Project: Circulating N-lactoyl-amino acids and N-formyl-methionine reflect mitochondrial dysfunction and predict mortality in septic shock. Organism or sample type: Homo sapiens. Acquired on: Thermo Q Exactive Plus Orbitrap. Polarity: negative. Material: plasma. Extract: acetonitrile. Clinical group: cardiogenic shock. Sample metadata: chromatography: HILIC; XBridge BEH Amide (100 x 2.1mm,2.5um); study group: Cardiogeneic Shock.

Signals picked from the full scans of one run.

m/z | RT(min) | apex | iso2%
367.966 | 3.46 | 6.8e4 | -
232.925 | 3.46 | 6.8e4 | -
293.055 | 3.48 | 2.3e5 | -
257.078 | 3.48 | 1.9e5 | -
137.036 | 3.48 | 1.6e5 | -
114.031 | 3.48 | 1.5e5 | -
316.090 | 3.48 | 5.7e4 | -
198.954 | 3.54 | 8.5e5 | -
599.321 | 3.54 | 1.1e5 | -
336.160 | 3.54 | 8.9e4 | -
318.989 | 3.54 | 4.3e4 | -
597.306 | 3.56 | 1.4e5 | -
332.077 | 3.56 | 8.9e4 | -
262.962 | 3.56 | 6.1e4 | -
838.006 | 3.56 | 5.3e4 | -
239.060 | 3.56 | 5.3e4 | -
296.100 | 3.56 | 3.7e4 | -
595.289 | 3.58 | 3.7e5 | -
310.105 | 3.58 | 8.1e4 | -
329.483 | 3.58 | 4.6e4 | -
526.248 | 3.60 | 2.5e5 | -
479.229 | 3.60 | 9.9e4 | -
183.052 | 3.60 | 8.1e4 | -
278.055 | 3.60 | 5.2e4 | -
262.621 | 3.62 | 7.8e5 | -
180.053 | 3.62 | 5.2e5 | -
199.954 | 3.62 | 1.0e5 | -
319.166 | 3.62 | 7.7e4 | -
694.002 | 3.62 | 5.2e4 | -
264.626 | 3.64 | 1.1e5 | -
293.066 | 3.64 | 9.8e4 | -
232.976 | 3.64 | 7.9e4 | -
467.265 | 3.64 | 7.8e4 | -
511.255 | 3.64 | 6.4e4 | -
102.020 | 3.66 | 7.0e5 | -
159.103 | 3.66 | 7.0e5 | -
199.038 | 3.66 | 6.5e5 | -
350.088 | 3.66 | 3.0e5 | -
335.135 | 3.66 | 2.5e5 | -
77.016 | 3.66 | 1.9e5 | -
307.119 | 3.66 | 1.8e5 | -
167.035 | 3.66 | 1.7e5 | -
252.088 | 3.66 | 1.4e5 | -
462.177 | 3.66 | 1.0e5 | -
277.096 | 3.66 | 9.8e4 | -
242.117 | 3.66 | 8.4e4 | -
279.233 | 3.66 | 8.0e4 | -
476.182 | 3.66 | 7.7e4 | -
217.062 | 3.66 | 7.1e4 | -
335.102 | 3.66 | 6.4e4 | -
836.008 | 3.66 | 5.0e4 | -
837.340 | 3.66 | 5.0e4 | -
127.051 | 3.68 | 7.6e5 | -
197.068 | 3.68 | 6.7e5 | -
140.976 | 3.68 | 3.7e5 | 93
126.031 | 3.68 | 3.2e5 | -
139.985 | 3.68 | 2.9e5 | -
201.035 | 3.68 | 2.2e5 | -
288.779 | 3.68 | 1.8e5 | -
123.949 | 3.68 | 1.3e5 | -
267.035 | 3.68 | 1.2e5 | -
197.973 | 3.68 | 1.1e5 | -
651.339 | 3.68 | 8.3e4 | -
106.923 | 3.68 | 7.2e4 | -
138.056 | 3.68 | 6.6e4 | -
98.036 | 3.68 | 6.5e4 | -
138.988 | 3.68 | 4.6e4 | -
301.983 | 3.68 | 4.1e4 | -
128.035 | 3.70 | 6.8e5 | -
72.943 | 3.70 | 6.3e5 | -
70.946 | 3.70 | 6.3e5 | -
87.973 | 3.70 | 3.6e5 | -
245.093 | 3.70 | 3.5e5 | -
219.114 | 3.70 | 2.7e5 | -
89.970 | 3.70 | 2.3e5 | -
611.380 | 3.70 | 2.2e5 | -
195.976 | 3.70 | 1.9e5 | -
485.167 | 3.70 | 1.9e5 | -
193.979 | 3.70 | 1.7e5 | -
159.066 | 3.70 | 1.4e5 | -
119.045 | 3.70 | 1.4e5 | -
429.242 | 3.70 | 1.4e5 | -
337.168 | 3.70 | 1.3e5 | -
125.946 | 3.70 | 1.3e5 | -
99.926 | 3.70 | 1.1e5 | -
342.083 | 3.70 | 1.1e5 | -
134.013 | 3.70 | 9.4e4 | -
296.617 | 3.70 | 8.7e4 | -
175.097 | 3.70 | 8.5e4 | -
108.030 | 3.70 | 8.4e4 | -
297.062 | 3.70 | 7.8e4 | -
123.048 | 3.70 | 6.3e4 | -
157.051 | 3.70 | 5.7e4 | -
102.020 | 3.72 | 8.2e5 | -
319.059 | 3.72 | 7.5e5 | 35
196.029 | 3.72 | 7.0e5 | -
117.019 | 3.72 | 5.6e5 | -
107.050 | 3.72 | 5.1e5 | -
222.077 | 3.72 | 5.0e5 | -
112.999 | 3.72 | 4.4e5 | -
313.093 | 3.72 | 4.0e5 | -
336.160 | 3.72 | 3.3e5 | -
127.015 | 3.72 | 2.3e5 | -
163.007 | 3.72 | 2.1e5 | -
72.993 | 3.72 | 2.0e5 | -
74.940 | 3.72 | 1.8e5 | -
182.028 | 3.72 | 1.7e5 | -
105.019 | 3.72 | 1.6e5 | -
173.082 | 3.72 | 1.5e5 | -
517.221 | 3.72 | 1.5e5 | -
167.066 | 3.72 | 1.3e5 | -
257.176 | 3.72 | 1.2e5 | -
335.152 | 3.72 | 1.2e5 | -
187.098 | 3.72 | 1.1e5 | -
361.151 | 3.72 | 1.0e5 | -
123.056 | 3.72 | 7.5e4 | -
108.920 | 3.72 | 7.1e4 | -
111.009 | 3.72 | 6.6e4 | -
269.212 | 3.72 | 5.4e4 | -
126.056 | 3.72 | 5.2e4 | -
237.025 | 3.74 | 8.6e5 | -
103.044 | 3.74 | 8.3e5 | -
79.957 | 3.74 | 7.8e5 | -
129.056 | 3.74 | 7.8e5 | -
105.044 | 3.74 | 7.5e5 | -
130.974 | 3.74 | 7.5e5 | -
103.005 | 3.74 | 7.2e5 | -
103.043 | 3.74 | 6.8e5 | -
105.053 | 3.74 | 6.6e5 | -
234.081 | 3.74 | 6.2e5 | -
449.113 | 3.74 | 6.1e5 | -
252.063 | 3.74 | 5.9e5 | -
158.082 | 3.74 | 5.1e5 | -
93.997 | 3.74 | 4.8e5 | -
139.017 | 3.74 | 4.7e5 | -
167.046 | 3.74 | 4.3e5 | -
88.004 | 3.74 | 4.1e5 | -
159.030 | 3.74 | 4.0e5 | -
125.991 | 3.74 | 3.9e5 | -
116.035 | 3.74 | 3.8e5 | -
131.035 | 3.74 | 3.8e5 | -
224.052 | 3.74 | 3.7e5 | -
103.045 | 3.74 | 3.5e5 | -
99.045 | 3.74 | 3.5e5 | -
85.030 | 3.74 | 3.4e5 | -
106.981 | 3.74 | 3.2e5 | -
196.048 | 3.74 | 3.1e5 | -
260.096 | 3.74 | 2.8e5 | -
255.160 | 3.74 | 2.7e5 | -
240.984 | 3.74 | 2.5e5 | -
327.021 | 3.74 | 2.3e5 | -
103.035 | 3.74 | 2.3e5 | -
217.086 | 3.74 | 2.3e5 | -
103.076 | 3.74 | 2.3e5 | -
128.040 | 3.74 | 2.0e5 | -
395.115 | 3.74 | 1.7e5 | -
103.034 | 3.74 | 1.7e5 | -
311.070 | 3.74 | 1.7e5 | -
84.009 | 3.74 | 1.6e5 | -
152.002 | 3.74 | 1.5e5 | -
143.035 | 3.74 | 1.5e5 | -
143.071 | 3.74 | 1.5e5 | -
260.017 | 3.74 | 1.2e5 | -
144.992 | 3.74 | 1.1e5 | -
145.014 | 3.74 | 1.0e5 | -
141.031 | 3.74 | 8.7e4 | -
76.012 | 3.74 | 6.3e4 | -
127.040 | 3.74 | 6.2e4 | -
123.020 | 3.74 | 4.7e4 | -
111.045 | 3.76 | 8.3e5 | -
180.034 | 3.76 | 8.1e5 | -
195.033 | 3.76 | 6.2e5 | -
103.075 | 3.76 | 6.1e5 | -
115.040 | 3.76 | 5.4e5 | -
202.109 | 3.76 | 5.3e5 | -
221.111 | 3.76 | 5.2e5 | -
231.992 | 3.76 | 3.8e5 | -
275.094 | 3.76 | 3.4e5 | -
101.058 | 3.76 | 3.2e5 | -
213.058 | 3.76 | 3.0e5 | -
144.030 | 3.76 | 2.9e5 | -
229.089 | 3.76 | 2.8e5 | -
287.123 | 3.76 | 2.8e5 | -
187.061 | 3.76 | 2.5e5 | -
77.016 | 3.76 | 2.5e5 | -
251.021 | 3.76 | 2.3e5 | -
253.083 | 3.76 | 1.9e5 | -
236.029 | 3.76 | 1.9e5 | -
108.046 | 3.76 | 1.7e5 | -
112.040 | 3.76 | 1.6e5 | -
301.043 | 3.76 | 1.5e5 | -
118.059 | 3.76 | 1.4e5 | -
231.050 | 3.76 | 1.4e5 | -
186.114 | 3.76 | 1.4e5 | -
265.103 | 3.76 | 1.3e5 | -
132.055 | 3.76 | 1.3e5 | -
220.115 | 3.76 | 1.2e5 | -
321.156 | 3.76 | 1.1e5 | -
115.004 | 3.76 | 8.8e4 | -
250.024 | 3.76 | 8.5e4 | -
210.033 | 3.76 | 8.2e4 | -
116.072 | 3.76 | 7.4e4 | -
113.061 | 3.76 | 7.1e4 | -
124.040 | 3.76 | 5.9e4 | -
114.056 | 3.76 | 4.5e4 | -
207.014 | 3.78 | 5.0e5 | -
305.055 | 3.78 | 3.3e5 | -
249.061 | 3.78 | 3.2e5 | -
322.093 | 3.78 | 3.0e5 | -
284.991 | 3.78 | 2.8e5 | -
158.046 | 3.78 | 2.4e5 | -
266.104 | 3.78 | 2.3e5 | -
247.100 | 3.78 | 2.0e5 | -
243.160 | 3.78 | 1.4e5 | -
222.044 | 3.78 | 1.2e5 | -
406.976 | 3.78 | 1.1e5 | -
297.028 | 3.78 | 1.1e5 | -
248.064 | 3.78 | 9.3e4 | -
231.068 | 3.78 | 8.2e4 | -
303.012 | 3.78 | 7.3e4 | -
274.098 | 3.78 | 6.0e4 | -
94.030 | 3.78 | 5.0e4 | -
91.051 | 3.78 | 4.0e4 | -
230.997 | 3.80 | 6.4e5 | -
253.145 | 3.80 | 5.5e5 | -
232.088 | 3.80 | 4.4e5 | -
100.004 | 3.80 | 4.4e5 | -
197.808 | 3.80 | 3.6e5 | -
128.047 | 3.80 | 3.1e5 | -
236.103 | 3.80 | 3.0e5 | -
195.811 | 3.80 | 2.8e5 | -
230.023 | 3.80 | 2.2e5 | -
500.279 | 3.80 | 2.1e5 | 39
337.058 | 3.80 | 2.1e5 | -
149.097 | 3.80 | 1.8e5 | -
151.040 | 3.80 | 1.6e5 | -
359.136 | 3.80 | 1.3e5 | -
328.998 | 3.80 | 1.3e5 | -
206.018 | 3.80 | 1.2e5 | -
137.987 | 3.80 | 1.2e5 | -
325.165 | 3.80 | 1.1e5 | -
150.056 | 3.80 | 1.1e5 | -
164.023 | 3.80 | 7.5e4 | -
208.062 | 3.80 | 6.7e4 | -
289.189 | 3.80 | 6.2e4 | -
177.041 | 3.80 | 5.9e4 | -
118.970 | 3.80 | 5.9e4 | -
171.066 | 3.80 | 5.1e4 | -
137.024 | 3.82 | 7.4e5 | -
224.028 | 3.82 | 6.6e5 | -
93.035 | 3.82 | 5.3e5 | -
312.073 | 3.82 | 5.2e5 | -
204.088 | 3.82 | 2.1e5 | -
157.087 | 3.82 | 1.9e5 | -
303.002 | 3.82 | 1.7e5 | -
251.095 | 3.82 | 1.6e5 | -
226.024 | 3.82 | 1.5e5 | -
116.973 | 3.82 | 1.5e5 | -
199.805 | 3.82 | 1.5e5 | -
136.040 | 3.82 | 1.4e5 | -
214.109 | 3.82 | 1.4e5 | -
96.960 | 3.82 | 1.3e5 | -
259.013 | 3.82 | 1.3e5 | -
227.021 | 3.82 | 1.1e5 | -
277.145 | 3.82 | 9.6e4 | -
291.083 | 3.82 | 7.7e4 | -
145.087 | 3.82 | 7.2e4 | -
155.108 | 3.82 | 7.0e4 | -
462.287 | 3.82 | 6.4e4 | -
110.036 | 3.82 | 6.0e4 | -
168.041 | 3.82 | 5.6e4 | -
118.041 | 3.82 | 5.4e4 | -
100.023 | 3.84 | 6.0e5 | -
197.046 | 3.84 | 5.0e5 | -
181.072 | 3.84 | 3.8e5 | -
229.119 | 3.84 | 3.8e5 | -
144.012 | 3.84 | 3.1e5 | -
121.051 | 3.84 | 2.5e5 | -
539.250 | 3.84 | 2.4e5 | -
157.027 | 3.84 | 2.1e5 | -
201.113 | 3.84 | 2.1e5 | -
242.044 | 3.84 | 2.0e5 | -
147.047 | 3.84 | 1.6e5 | -
271.130 | 3.84 | 1.4e5 | -
623.344 | 3.84 | 1.3e5 | -
312.909 | 3.84 | 1.3e5 | -
167.837 | 3.84 | 1.2e5 | -
355.069 | 3.84 | 9.3e4 | -
233.155 | 3.84 | 9.0e4 | -
179.056 | 3.84 | 8.5e4 | -
159.024 | 3.84 | 7.8e4 | -
132.946 | 3.84 | 6.1e4 | -
176.961 | 3.84 | 5.8e4 | -
135.895 | 3.86 | 8.1e5 | -
195.053 | 3.86 | 6.8e5 | -
262.039 | 3.86 | 6.5e5 | -
597.365 | 3.86 | 6.1e5 | -
193.035 | 3.86 | 6.1e5 | -
246.992 | 3.86 | 6.0e5 | -
213.017 | 3.86 | 4.1e5 | -
210.932 | 3.86 | 3.9e5 | -
509.276 | 3.86 | 3.7e5 | -
132.900 | 3.86 | 3.5e5 | -
160.936 | 3.86 | 3.4e5 | -
227.104 | 3.86 | 2.6e5 | -
137.892 | 3.86 | 2.5e5 | -
267.124 | 3.86 | 2.3e5 | -
544.079 | 3.86 | 2.3e5 | -
272.105 | 3.86 | 2.0e5 | -
169.834 | 3.86 | 1.3e5 | -
168.832 | 3.86 | 1.1e5 | -
166.984 | 3.86 | 1.0e5 | -
482.230 | 3.86 | 1.0e5 | -
157.037 | 3.86 | 1.0e5 | -
117.929 | 3.86 | 1.0e5 | -
296.063 | 3.86 | 9.3e4 | -
345.165 | 3.86 | 9.0e4 | -
234.931 | 3.86 | 8.5e4 | -
209.934 | 3.86 | 8.3e4 | -
296.100 | 3.86 | 8.2e4 | -
369.156 | 3.86 | 8.2e4 | -
159.939 | 3.86 | 7.6e4 | -
221.034 | 3.86 | 6.8e4 | -
138.890 | 3.86 | 6.6e4 | -
273.146 | 3.86 | 5.4e4 | -
159.845 | 3.86 | 4.9e4 | -
217.062 | 3.86 | 4.5e4 | -
116.929 | 3.88 | 8.1e5 | -
315.042 | 3.88 | 6.4e5 | -
162.843 | 3.88 | 5.5e5 | -
267.074 | 3.88 | 4.9e5 | -
164.840 | 3.88 | 4.6e5 | -
627.375 | 3.88 | 3.7e5 | -
220.971 | 3.88 | 3.1e5 | -
298.043 | 3.88 | 2.6e5 | -
303.050 | 3.88 | 2.4e5 | -
332.077 | 3.88 | 2.0e5 | -
166.835 | 3.88 | 2.0e5 | -
219.037 | 3.88 | 1.8e5 | -
195.906 | 3.88 | 1.7e5 | -
225.113 | 3.88 | 1.7e5 | -
366.976 | 3.88 | 1.6e5 | -
332.154 | 3.88 | 1.4e5 | -
238.913 | 3.88 | 1.3e5 | -
479.229 | 3.88 | 1.3e5 | -
537.234 | 3.88 | 1.3e5 | -
368.973 | 3.88 | 1.3e5 | -
421.126 | 3.88 | 1.2e5 | -
254.939 | 3.88 | 1.1e5 | -
457.102 | 3.88 | 1.1e5 | -
278.975 | 3.88 | 1.1e5 | -
285.146 | 3.88 | 1.0e5 | -
130.087 | 3.88 | 9.8e4 | -
357.083 | 3.88 | 9.5e4 | -
226.817 | 3.88 | 6.8e4 | -
251.946 | 3.88 | 6.7e4 | -
525.059 | 3.88 | 6.3e4 | -
171.832 | 3.88 | 5.7e4 | -
227.202 | 3.88 | 5.1e4 | -
231.028 | 3.88 | 4.9e4 | -
253.942 | 3.88 | 4.9e4 | -
161.842 | 3.88 | 4.3e4 | -
301.052 | 3.88 | 4.0e4 | -
96.970 | 3.90 | 8.1e5 | -
150.887 | 3.90 | 5.5e5 | -
201.027 | 3.90 | 5.0e5 | -
210.842 | 3.90 | 3.6e5 | -
269.051 | 3.90 | 3.5e5 | -
113.024 | 3.90 | 3.5e5 | -
561.247 | 3.90 | 3.2e5 | -
158.021 | 3.90 | 3.1e5 | -
276.978 | 3.90 | 2.8e5 | -
115.015 | 3.90 | 2.8e5 | -
208.845 | 3.90 | 2.7e5 | -
154.881 | 3.90 | 2.0e5 | -
343.995 | 3.90 | 1.9e5 | -
212.840 | 3.90 | 1.8e5 | -
298.166 | 3.90 | 1.4e5 | -
222.968 | 3.90 | 1.2e5 | -
344.054 | 3.90 | 1.1e5 | -
170.833 | 3.90 | 1.0e5 | -
200.986 | 3.90 | 9.9e4 | -
277.110 | 3.90 | 9.7e4 | -
268.054 | 3.90 | 9.5e4 | -
228.093 | 3.90 | 8.7e4 | -
162.023 | 3.90 | 7.9e4 | -
275.982 | 3.90 | 7.9e4 | -
383.135 | 3.90 | 7.8e4 | -
171.114 | 3.90 | 7.7e4 | -
333.119 | 3.90 | 6.4e4 | -
277.978 | 3.90 | 5.8e4 | -
236.953 | 3.90 | 5.3e4 | -
114.031 | 3.90 | 5.0e4 | -
122.976 | 3.90 | 5.0e4 | -
276.932 | 3.90 | 4.1e4 | -
268.801 | 3.92 | 6.4e5 | -
152.884 | 3.92 | 5.7e5 | -
241.145 | 3.92 | 5.3e5 | -
175.025 | 3.92 | 4.8e5 | -
229.089 | 3.92 | 3.5e5 | -
